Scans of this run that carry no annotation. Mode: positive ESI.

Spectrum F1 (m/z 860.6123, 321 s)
262.253, 15
413.264, 14
414.273, 9
470.330, 8
500.485, 8
518.497, 52
536.514, 10
675.535, 33
842.595, 60
860.603, 100

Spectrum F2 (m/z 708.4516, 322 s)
88.113, 77
495.495, 10
524.503, 8
525.504, 40
621.343, 52
648.201, 7
648.493, 25
649.501, 100
651.416, 6
691.484, 15

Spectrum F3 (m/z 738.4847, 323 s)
88.114, 6
118.124, 3
184.072, 10
619.165, 3
679.437, 3
679.510, 4
680.509, 8
680.539, 3
721.428, 4
738.489, 100

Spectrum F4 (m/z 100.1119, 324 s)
53.039, 2
53.046, 3
55.057, 100
55.084, 2
58.068, 4
59.064, 5
67.052, 2
83.088, 80
83.959, 2
100.115, 91

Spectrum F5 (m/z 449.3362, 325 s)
59.063, 75
149.026, 3
164.084, 4
165.089, 7
166.094, 9
167.088, 2
350.340, 4
366.209, 4
431.383, 100
432.352, 8

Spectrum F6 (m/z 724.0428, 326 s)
146.981, 2
500.481, 4
501.486, 3
519.487, 2
540.475, 52
541.477, 61
664.465, 65
665.469, 100
722.248, 2
724.034, 12

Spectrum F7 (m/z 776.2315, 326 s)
281.051, 22
297.082, 9
341.018, 19
355.071, 49
371.102, 51
429.089, 27
445.121, 29
503.108, 19
741.196, 21
776.233, 100

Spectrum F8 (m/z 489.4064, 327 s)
59.063, 10
99.093, 4
428.355, 6
428.376, 4
429.120, 2
429.373, 3
429.381, 4
431.342, 4
472.324, 3
489.402, 100

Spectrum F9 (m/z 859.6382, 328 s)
301.143, 1
413.266, 100
469.324, 2
469.364, 16
674.519, 1
797.461, 1
799.519, 1

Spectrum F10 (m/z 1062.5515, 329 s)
615.185, 2
616.178, 100
616.229, 1
617.174, 6
665.483, 2
699.546, 2
723.547, 4
724.562, 3
1045.571, 2
1062.555, 50

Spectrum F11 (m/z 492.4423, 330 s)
102.128, 100
251.043, 15
307.117, 14
363.167, 44
418.375, 10
419.238, 19
429.368, 18
460.380, 9
475.293, 39
492.448, 26

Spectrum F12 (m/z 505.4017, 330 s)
59.064, 100
115.089, 11
165.092, 11
223.128, 13
445.372, 19
447.362, 28

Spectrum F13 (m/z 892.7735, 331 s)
165.091, 3
327.289, 3
328.295, 3
429.373, 5
613.519, 18
614.522, 31
615.526, 100
805.556, 4
807.517, 3
875.558, 29

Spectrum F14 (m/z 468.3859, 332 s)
88.115, 5
89.064, 9
119.085, 2
133.087, 9
177.111, 11
283.175, 66
451.366, 17
451.440, 13
451.471, 3
468.390, 100

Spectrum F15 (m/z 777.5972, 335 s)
184.073, 49
185.077, 7
186.078, 2
594.458, 4
616.167, 13
672.557, 3
689.554, 15
690.562, 100
704.518, 11
718.436, 2

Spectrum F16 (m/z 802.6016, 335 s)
203.143, 7
204.146, 3
219.174, 100
220.177, 68
567.362, 2
617.343, 2
673.402, 2
729.468, 11
785.527, 46
799.988, 2

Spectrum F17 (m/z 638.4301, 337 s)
88.113, 19
223.050, 2
271.202, 2
279.114, 3
335.176, 4
453.119, 4
509.187, 19
565.248, 18
621.305, 100
638.431, 72

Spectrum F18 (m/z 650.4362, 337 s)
88.114, 3
100.113, 10
184.072, 12
335.222, 4
351.196, 3
551.345, 7
633.452, 6
633.480, 3
633.491, 6
650.427, 100

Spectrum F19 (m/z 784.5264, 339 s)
132.140, 6
184.073, 53
219.173, 100
313.276, 5
599.504, 77
601.511, 9
643.475, 5
724.536, 6
726.506, 6
766.547, 15

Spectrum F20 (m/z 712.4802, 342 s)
59.063, 4
285.242, 9
528.480, 4
529.481, 18
571.471, 100
616.183, 2
652.470, 3
653.471, 35
667.456, 2

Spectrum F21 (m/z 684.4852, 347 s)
119.084, 17
341.022, 3
495.397, 4
616.157, 6
616.180, 6
616.197, 3
638.159, 7
643.285, 19
667.467, 87
684.483, 100

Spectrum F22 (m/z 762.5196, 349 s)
184.073, 26
185.076, 1
352.275, 1
577.519, 100
615.182, 7
616.175, 2
617.185, 5
621.488, 64
704.527, 3
704.576, 5

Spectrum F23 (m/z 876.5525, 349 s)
184.077, 1
577.506, 1
616.161, 1
671.501, 1
693.485, 16
778.541, 1
789.466, 3
817.478, 12
817.528, 1
876.543, 100

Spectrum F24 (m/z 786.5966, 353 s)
184.073, 14
543.495, 1
601.519, 2
667.483, 7
703.577, 3
725.559, 3
726.554, 40
727.480, 1
734.548, 2
786.597, 100

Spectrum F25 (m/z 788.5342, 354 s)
184.074, 5
361.278, 1
603.535, 67
647.502, 57
725.560, 1
730.539, 10
788.532, 100

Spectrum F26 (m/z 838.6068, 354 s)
184.073, 10
651.535, 4
652.536, 6
653.544, 47
780.553, 100
838.607, 18

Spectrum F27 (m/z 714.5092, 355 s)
184.073, 36
542.491, 20
573.484, 29
599.503, 3
666.482, 43
667.493, 3
685.017, 2
703.573, 100
704.581, 7
714.506, 25

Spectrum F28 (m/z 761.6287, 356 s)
184.073, 29
685.570, 1
703.573, 100

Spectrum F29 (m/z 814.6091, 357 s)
184.073, 15
341.306, 4
342.307, 5
343.313, 2
627.531, 12
628.536, 19
629.538, 100
755.469, 2
756.552, 88
806.571, 5

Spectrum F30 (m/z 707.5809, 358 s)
184.073, 16
185.077, 8
186.078, 11
187.081, 3
188.079, 1
689.574, 1
707.587, 100

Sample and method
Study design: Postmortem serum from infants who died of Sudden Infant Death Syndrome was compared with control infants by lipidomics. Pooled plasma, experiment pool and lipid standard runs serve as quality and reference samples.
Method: positive mode
Run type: pooled QC
Project: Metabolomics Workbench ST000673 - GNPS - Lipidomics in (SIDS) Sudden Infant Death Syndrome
